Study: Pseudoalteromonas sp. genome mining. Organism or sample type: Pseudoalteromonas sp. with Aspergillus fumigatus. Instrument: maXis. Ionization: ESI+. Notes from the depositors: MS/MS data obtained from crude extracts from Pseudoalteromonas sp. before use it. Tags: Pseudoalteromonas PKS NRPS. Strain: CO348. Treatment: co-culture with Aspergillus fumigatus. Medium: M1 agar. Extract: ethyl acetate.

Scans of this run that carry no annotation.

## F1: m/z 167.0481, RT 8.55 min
#m/z  relative abundance (%)
133.011  100
151.021  70
134.012  30
149.043  16
152.021  15
139.124  13
153.017  9
109.054  9
104.981  8
107.045  7
117.002  7
99.082  7
96.052  6
120.045  6
140.950  6
104.941  6
115.994  5
140.123  5
103.060  5

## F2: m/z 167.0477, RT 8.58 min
#m/z  relative abundance (%)
151.022  100
133.010  87
149.041  25
115.001  19
121.070  12
153.020  10
152.023  7
135.007  7
104.980  6
134.006  6
122.994  5
116.930  5
142.983  4

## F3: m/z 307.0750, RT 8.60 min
#m/z  relative abundance (%)
184.005  100
241.108  88
120.044  67
204.038  66
186.033  65
124.082  51
136.038  49
252.924  48
123.076  33
242.107  30
220.973  26
213.112  25
240.964  22
244.950  21
204.938  21
108.044  20
238.979  19
266.896  19
258.968  18
96.048  18
205.044  18
226.941  17
177.056  16
222.957  16
187.032  15
253.930  15
234.912  15
250.955  15
268.960  15
266.973  14
214.101  14
167.115  13
185.013  13
209.108  13
167.922  12
121.045  12

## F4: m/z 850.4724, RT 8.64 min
#m/z  relative abundance (%)
644.013  100
719.276  54
645.044  53
495.086  53
549.666  51
228.114  51
497.818  49
749.406  48
130.060  48
475.181  48
483.037  48
336.133  47
630.881  46
529.790  44
386.144  43
404.040  42
226.080  40
486.289  39
365.185  38
610.157  38
848.356  38
377.070  38
454.053  37
497.965  37
579.484  37
629.973  37
229.057  37
274.024  37
550.123  37
795.897  37
498.947  36
559.067  36
450.234  36

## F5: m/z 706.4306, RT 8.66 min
#m/z  relative abundance (%)
704.436  100

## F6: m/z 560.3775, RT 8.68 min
#m/z  relative abundance (%)
558.376  100
111.080  25
308.122  18
314.945  18
223.008  17
241.982  16
428.156  15
301.066  15
256.899  14
271.151  14
297.093  14
338.066  13
143.065  13
295.106  13
228.134  12
414.906  12
288.976  12
304.076  12
156.100  11
184.040  11
241.916  11
467.954  11
373.140  11
125.056  11
253.156  11
289.032  11
402.128  10
448.258  10
309.037  10
412.115  10
238.052  10
293.031  10
372.901  10
271.933  10
502.675  10
336.997  9

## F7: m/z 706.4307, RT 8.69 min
#m/z  relative abundance (%)
704.438  100
622.020  4
644.017  3
308.993  2
324.931  1
646.021  1
477.503  1

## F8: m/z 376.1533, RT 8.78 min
#m/z  relative abundance (%)
257.098  100
360.113  64
214.093  52
241.153  48
256.093  37
282.086  34
186.105  31
183.094  31
348.140  28
299.102  27
321.108  27
259.100  25
300.097  25
172.108  25
185.092  24
229.103  24
244.095  23
118.063  22
374.217  20
313.100  20
153.095  18
201.088  18
311.972  18
242.155  17
144.994  16
157.049  16
213.966  16
249.092  16
258.044  16
294.941  16
123.050  16
261.106  15
303.122  15
150.008  15
288.081  15
286.118  15

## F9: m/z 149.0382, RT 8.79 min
#m/z  relative abundance (%)
133.011  100
115.001  96
120.976  20
146.107  13
122.995  12
102.964  11
118.999  10
134.061  10
122.049  10
96.086  9
145.049  8
113.008  8
128.930  8
135.018  8
138.985  7
128.043  7

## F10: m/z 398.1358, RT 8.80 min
#m/z  relative abundance (%)
182.048  100
266.105  94
248.095  34
267.108  12
183.051  7
231.067  6
268.109  5
165.017  5
184.043  3
134.045  3
194.044  3
175.098  2
216.042  2
249.098  2
225.992  2
265.962  2
130.061  2
188.071  2
117.954  2
295.123  2
133.051  2
137.048  2
322.118  2
201.100  2
205.055  2
251.119  2
181.053  2
191.084  2
134.971  2
148.057  2
259.155  2
247.938  2
314.246  2
243.940  1
291.035  1
197.125  1

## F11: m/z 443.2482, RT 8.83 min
#m/z  relative abundance (%)
233.124  100
234.127  12
211.142  10
251.134  8
244.004  4
387.084  4
235.094  3
235.125  3
328.018  3
233.059  3
341.018  3
287.101  3
230.117  2
143.065  2
184.074  2
259.088  2
183.028  2
253.033  2
411.123  2
224.991  2
197.127  2
143.083  2
303.128  2
314.001  2
181.013  2
283.105  2
202.110  2
361.729  2
380.141  2
203.058  2
204.059  2
196.124  2
212.134  2
164.070  2
266.922  2
341.051  2

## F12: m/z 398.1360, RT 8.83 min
#m/z  relative abundance (%)
182.047  100
266.105  93
189.034  47
184.049  20
165.019  18
253.995  17
154.072  16
211.136  16
267.106  15
231.073  13
183.146  12
268.104  12
342.041  12
114.962  11
331.111  10
210.006  10
183.051  10
191.108  9
167.151  9
248.104  9
285.105  9
303.062  9
295.093  8
115.968  8
242.019  7
178.088  7
327.159  7
111.083  7
124.071  7
282.207  7
285.084  7
328.164  7
143.971  7
179.093  7
190.075  7
205.086  7

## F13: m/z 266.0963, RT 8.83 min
#m/z  relative abundance (%)
182.048  100
134.043  22
165.018  20
194.048  19
239.961  16
167.028  13
216.040  12
184.046  11
248.101  11
259.971  10
164.966  10
234.934  9
119.016  9
231.074  9
252.936  8
258.990  8
208.026  8
113.011  8
224.932  8
183.053  7
168.990  7
186.931  7
184.947  7
187.000  7
225.939  7
206.956  7
95.044  6
209.015  6
162.054  6
162.965  6
215.149  6
192.979  6
205.054  6
228.065  6
116.984  6
157.991  6

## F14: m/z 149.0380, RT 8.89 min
#m/z  relative abundance (%)
133.012  100
134.010  27
115.004  15
112.955  11
104.980  8
122.986  6
116.975  6
114.948  5

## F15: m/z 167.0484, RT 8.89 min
#m/z  relative abundance (%)
151.022  100
133.011  73
115.001  20
152.023  17
153.023  16
134.013  15
149.045  12
139.118  5
150.041  5
103.004  4
119.048  4
154.021  4
122.023  4
132.000  4
119.002  4
120.997  3
151.057  3
140.073  3
114.952  3
125.954  3
123.989  3
162.908  3
135.011  3
107.045  3
104.964  3

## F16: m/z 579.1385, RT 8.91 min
#m/z  relative abundance (%)
301.071  100
302.085  17
335.018  10
303.063  10
534.050  9
283.073  8
273.097  8
304.158  7
324.108  7
373.087  6
398.065  6
268.702  6
177.044  5
295.003  5
148.049  5
237.085  5
303.110  5
577.405  5
355.139  5
308.201  5
300.934  5
508.864  5
201.009  5
320.099  5
189.043  5
238.998  5
387.045  5
208.014  5
228.021  5
351.197  5
400.111  5
120.083  5
144.000  5
245.126  5
257.027  5
284.981  5

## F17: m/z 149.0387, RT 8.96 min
#m/z  relative abundance (%)
133.013  100
115.000  48
134.011  19
149.039  11
104.983  6
116.003  6
121.077  6
103.053  6
132.077  6
114.949  5
135.007  5
123.957  5
107.045  5
119.050  5
120.977  5

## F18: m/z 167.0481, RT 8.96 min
#m/z  relative abundance (%)
133.012  100
151.022  92
152.022  35
119.048  18
149.040  17
134.011  13
116.001  8
120.052  8
132.964  6
153.021  6
139.118  5
95.046  5
124.081  4
150.041  4
154.001  4
116.978  3
104.981  3
118.996  3
127.003  3
133.042  3
131.032  3
104.942  2
148.157  2
155.020  2

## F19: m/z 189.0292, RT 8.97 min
#m/z  relative abundance (%)
133.011  100
151.022  97
169.031  90
149.042  33
167.053  29
170.032  24
168.058  13
152.027  13
150.044  11
115.001  10
103.020  8
169.067  8
172.035  7
153.001  7
157.990  7
182.916  7
138.930  7
101.084  6
148.107  6
121.013  6
154.022  5
145.924  5
132.964  5
144.038  5
100.956  5
120.963  5
174.983  5

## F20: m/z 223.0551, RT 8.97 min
#m/z  relative abundance (%)
207.032  100
209.009  66
190.998  45
192.005  18
192.995  16
130.061  12
208.027  11
131.080  10
141.919  9
110.064  8
153.005  8
211.006  7
173.939  7
172.088  6
96.935  6
145.017  6
133.011  6
165.107  6
198.952  6
115.053  6
119.000  6
210.018  6
97.935  5
216.069  5
138.968  5
191.088  5
179.993  5
149.092  5
164.039  5
206.992  5
166.995  5
188.971  5
215.935  5
150.042  5
173.081  5
197.041  5

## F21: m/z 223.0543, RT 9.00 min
#m/z  relative abundance (%)
207.030  100
209.010  74
190.999  71
208.034  21
210.011  19
133.010  14
211.008  12
154.090  7
192.003  7
133.069  7
105.068  6
107.051  6
144.014  6
148.954  6
121.100  6
134.034  6
188.969  6
205.128  6
189.022  5
160.948  5
202.896  5
194.978  5
166.098  5
203.998  5
206.984  5
137.026  4
121.065  4
134.939  4
141.956  4
201.868  4
212.998  4

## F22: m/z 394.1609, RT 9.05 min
#m/z  relative abundance (%)
392.155  100
310.115  19
241.059  14
179.043  13
295.104  12
337.103  9
338.120  8
349.106  7
320.929  5
169.152  5
306.211  5
140.064  5
197.048  5
242.997  4
208.054  4
335.152  4
239.120  4
267.114  4
128.065  4
323.109  4
121.096  4
356.024  4
137.130  4
339.113  4
199.090  4
252.079  4
309.106  4
342.002  4
162.128  4
240.039  4
242.098  4
174.060  4
212.134  4
268.112  4
133.074  4
227.081  4

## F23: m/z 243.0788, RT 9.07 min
#m/z  relative abundance (%)
198.063  100
172.083  65
130.062  26
216.072  26
199.066  15
173.082  13
224.988  9
154.077  9
217.087  9
157.064  9
145.072  9
97.063  8
97.986  8
215.011  8
199.096  7
172.147  7
100.075  7
209.009  7
164.106  7
128.947  7
149.092  7
185.038  7
112.998  6
139.070  6
170.065  6
220.937  6
98.057  6
198.007  6
197.081  6
215.073  5

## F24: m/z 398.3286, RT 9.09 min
#m/z  relative abundance (%)
396.324  100
98.096  4
115.959  3
164.145  3
211.088  2
337.203  2
212.100  2
185.041  2
336.232  2
113.965  2
356.182  2
371.139  2

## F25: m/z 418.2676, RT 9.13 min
#m/z  relative abundance (%)
136.059  100
150.073  17
386.257  7
137.061  7
161.110  5
198.075  5
245.068  5
317.080  5
366.188  5
172.878  5
163.064  5
166.994  5
175.039  5
305.216  5
155.133  5
155.110  5
208.062  5
257.074  5
344.971  4
416.215  4
317.174  4
205.118  4
358.784  4
192.060  4
236.052  4
262.961  4
208.096  4
192.093  4
285.001  4
234.954  4
184.927  4
187.017  4
208.027  4
312.919  4
133.097  4
313.807  4

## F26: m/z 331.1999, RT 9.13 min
#m/z  relative abundance (%)
225.040  100
271.075  86
149.056  74
270.113  70
271.114  70
271.240  57
250.240  55
144.812  53
129.018  52
223.064  52
301.246  51
216.997  49
227.054  48
171.007  46
296.934  46
155.059  45
182.951  45
156.058  45
325.319  43
173.055  42
281.078  42
114.952  42
184.072  42
287.144  42
243.934  41
179.072  41
240.958  41
150.052  40
329.113  39
145.091  39
151.975  39
171.029  39
195.067  39
226.038  39
302.926  38
172.949  38

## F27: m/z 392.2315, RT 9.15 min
#m/z  relative abundance (%)
124.037  100
125.095  20
97.097  15
290.852  11
111.121  10
217.033  9
149.131  9
286.179  9
125.986  9
125.037  9
305.149  8
135.114  8
344.163  8
148.040  8
118.061  8
135.074  8
252.021  8
211.990  7
180.099  7
221.046  7
187.152  7
174.900  7
155.863  7
197.015  7
240.165  7
320.140  7
166.998  7
206.033  6
243.959  6
149.020  6
225.084  6
368.279  6
159.076  6
128.961  6
191.042  6
242.024  6

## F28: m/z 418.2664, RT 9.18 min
#m/z  relative abundance (%)
136.059  100
137.062  11
119.033  7
194.976  6
109.100  6
199.111  5
149.058  5
268.168  4
327.324  4
241.148  4
259.178  4
234.051  4
276.056  4
295.832  4
292.882  4
344.926  4
386.959  4
285.139  4
375.163  4
217.160  4
148.062  4
320.882  3
164.068  3
387.228  3
175.052  3
235.129  3
209.051  3
355.175  3
374.163  3
327.675  3
181.019  3
221.009  3
352.950  3
371.237  3
375.907  3
260.990  3

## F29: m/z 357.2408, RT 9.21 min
#m/z  relative abundance (%)
210.220  100
110.094  27
97.084  26
211.224  20
339.239  19
107.048  11
136.068  7
222.969  7
96.081  6
130.096  6
208.204  6
108.051  6
103.962  6
239.085  6
267.997  5
137.972  5
313.879  5
270.244  5
252.976  5
314.071  5
125.052  5
138.015  5
233.964  5
172.039  5
210.066  5
255.026  5
269.100  5
341.250  5
131.925  5
257.129  5
307.022  5
340.249  5
221.060  5
111.096  4
148.040  4
244.877  4

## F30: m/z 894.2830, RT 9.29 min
#m/z  relative abundance (%)
214.968  100
459.254  89
216.967  79
246.142  47
300.985  39
329.144  33
302.983  31
214.115  28
328.162  26
360.185  25
229.115  23
343.162  23
335.010  23
229.091  22
442.230  22
460.256  21
425.204  20
333.009  18
414.236  16
305.010  15
877.288  14
876.288  12
441.241  11
397.217  10
326.133  9
217.968  9
678.334  9
379.195  9
461.258  9
297.150  9
215.119  9
307.011  9
443.229  8
525.271  8
303.991  8
845.253  8

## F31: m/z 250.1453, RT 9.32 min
#m/z  relative abundance (%)
137.069  100
110.058  39
111.059  11
138.072  10
171.059  6
228.152  6
195.150  6
149.098  5
153.098  5
163.041  5
184.126  5
233.073  5
149.053  5
148.991  5
131.077  4
135.964  4
140.037  4
121.070  4
130.060  4
230.088  4
243.011  4
156.973  4
205.080  4
187.034  4
240.968  4
248.119  4
179.121  4
245.107  4
127.116  3
158.055  3
222.154  3

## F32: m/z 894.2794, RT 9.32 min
#m/z  relative abundance (%)
214.968  100
216.967  87
459.255  69
300.984  39
246.143  39
302.983  34
328.160  30
214.117  25
442.230  24
360.184  22
329.146  20
335.008  19
343.160  18
460.258  18
333.011  17
229.093  14
425.205  14
300.163  11
875.277  9
441.245  9
414.235  9
215.973  9
397.210  9
291.168  8
877.282  8
212.064  8
876.293  8
240.964  8
548.237  7
379.197  7
326.133  7
305.013  7
311.134  7
396.219  6
217.969  6
212.088  6

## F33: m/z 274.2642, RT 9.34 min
#m/z  relative abundance (%)
256.266  100
106.085  38
166.997  32
176.995  29
200.971  24
202.955  20
230.247  19
140.979  18
102.086  17
194.936  17
168.974  17
214.081  16
105.031  16
190.015  14
193.964  13
149.971  13
152.074  13
229.042  13
220.899  12
95.047  12
264.105  12
271.011  12
212.240  12
151.997  11
211.961  11
118.964  11
107.080  11
133.109  11
172.081  11
182.954  11
216.064  11
111.965  11
141.056  11
113.059  10
158.986  10
171.963  10

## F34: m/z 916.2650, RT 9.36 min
#m/z  relative abundance (%)
914.301  100
699.312  29
670.321  23
671.314  19
447.190  16
631.295  15
216.969  14
700.330  13
246.141  13
803.185  13
340.136  12
465.214  12
632.287  12
626.294  12
590.248  12
343.154  11
482.248  11
450.206  11
670.367  11
655.305  10
463.206  9
481.237  9
897.265  9
463.906  9
689.173  9
157.987  9
684.628  9
507.236  9
586.220  8
352.135  8
488.879  8
618.296  8
455.163  8
305.125  8
585.244  8
591.284  8

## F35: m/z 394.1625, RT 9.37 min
#m/z  relative abundance (%)
251.116  100
236.093  29
252.120  15
297.122  13
340.128  12
215.079  9
269.127  6
279.109  6
237.094  5
298.127  2
220.098  2
341.124  1
270.135  1
139.085  1
250.105  1

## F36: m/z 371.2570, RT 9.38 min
#m/z  relative abundance (%)
224.235  100
110.094  21
225.239  19
97.087  18
353.247  10
192.982  9
222.221  7
294.053  7
115.086  7
277.050  6
160.069  5
148.045  5
211.021  5
284.145  5
132.044  5
232.080  5
352.933  5
120.077  5
151.112  5
197.110  5
98.091  5
123.105  4
215.076  4
141.125  4
354.268  4
180.168  4
209.939  4
136.990  4
226.248  4
227.899  4
278.168  4
259.094  4
146.055  4
243.091  4
226.967  4
234.026  4

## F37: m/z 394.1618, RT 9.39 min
#m/z  relative abundance (%)
251.115  100
236.093  40
252.119  28
297.120  12
279.111  11
340.129  7
269.126  6
237.102  4
215.078  4
221.065  4
270.132  3
220.097  3
341.132  2
251.161  2
221.127  2
243.172  2
221.091  2
350.175  2
228.107  2
298.118  2
213.063  2
235.075  2
295.088  2
232.929  2
97.027  2
392.096  2
108.086  2
311.202  2
184.987  1
100.072  1
285.175  1
367.178  1
199.894  1
146.049  1
179.049  1
243.106  1

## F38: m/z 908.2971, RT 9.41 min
#m/z  relative abundance (%)
216.967  100
473.268  96
214.967  85
246.144  55
343.159  48
342.176  38
456.245  32
300.983  32
335.009  30
228.132  29
229.092  28
360.188  27
302.982  23
474.274  22
333.011  21
439.214  21
229.121  19
890.318  16
307.013  13
212.084  13
889.304  13
240.963  12
455.254  12
428.251  11
217.968  11
891.301  11
892.298  10
326.131  10
305.018  9
274.986  9
692.365  9
272.989  9
211.105  9
459.255  9
280.131  9
344.168  9

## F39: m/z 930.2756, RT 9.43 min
#m/z  relative abundance (%)
928.310  100
713.328  27
450.201  24
645.308  20
718.338  19
684.319  19
717.327  18
819.225  16
649.312  16
382.171  15
817.217  14
495.243  14
491.178  13
714.357  13
576.235  13
474.278  12
815.214  12
230.079  11
575.277  10
619.307  10
477.220  10
550.261  9
576.275  8
562.259  8
497.225  8
592.256  8
437.164  8
496.250  8
532.264  8
521.261  8
274.985  7
565.566  7
483.301  7
525.025  7
685.306  7
712.333  7

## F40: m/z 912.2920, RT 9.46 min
#m/z  relative abundance (%)
216.966  100
214.969  82
459.256  69
246.143  60
302.983  47
343.158  40
229.088  35
473.272  33
335.009  28
360.186  28
215.971  23
326.126  21
460.252  21
329.154  21
333.010  19
442.235  17
212.068  17
300.982  16
452.067  16
229.117  16
436.054  15
274.987  14
328.161  14
230.074  14
414.231  14
456.250  14
228.134  13
325.144  13
425.203  12
307.016  12
211.107  12
214.118  11
435.062  11
404.027  10
311.140  10
247.141  9
